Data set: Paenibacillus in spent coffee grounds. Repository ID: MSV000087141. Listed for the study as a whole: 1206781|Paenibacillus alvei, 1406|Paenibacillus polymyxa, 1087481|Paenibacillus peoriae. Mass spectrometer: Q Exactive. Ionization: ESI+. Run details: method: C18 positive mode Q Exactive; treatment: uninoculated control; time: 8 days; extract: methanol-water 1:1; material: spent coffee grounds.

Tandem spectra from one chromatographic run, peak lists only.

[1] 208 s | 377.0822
377.085 100
215.053 27
295.012 10
163.039 9
359.075 8
185.021 7
197.042 7
251.022 5
112.916 4
207.204 3
150.006 3
316.729 3
82.923 3

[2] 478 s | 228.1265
228.126 100
160.076 34
163.940 30
128.951 12
186.956 11
105.935 8
181.951 6
55.935 4
135.946 3
146.961 3
125.107 3
193.158 2
123.945 2
163.964 2
88.969 2
141.958 2
145.930 1
90.948 1

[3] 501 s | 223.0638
223.063 100
191.070 44
149.023 26
209.011 24
176.981 20
199.997 19
207.032 19
141.037 18
73.028 11
128.089 8
91.058 7
140.962 7
84.121 6

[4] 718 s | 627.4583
322.129 100
232.133 55
276.124 49
378.192 46
230.118 37
169.050 25
304.118 23
204.138 16
294.134 16
278.139 11
260.129 11
258.113 9
508.326 7
202.123 6
340.140 6
350.197 6
248.127 5
203.108 5

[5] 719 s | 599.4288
322.129 100
232.134 80
230.118 65
276.124 61
378.192 42
304.118 34
169.050 31
204.139 24
294.133 24
260.129 17
258.113 16
278.139 12
248.128 9
203.107 8
340.140 8
508.325 6
180.230 5
190.123 5

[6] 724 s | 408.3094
81.019 100
250.178 82
94.026 31
221.176 24
192.136 15
108.042 15
206.153 14
150.090 12
164.105 11
266.175 10
178.121 9
136.074 9
122.058 9
236.163 8
91.889 7
250.203 6
338.881 6
353.944 6
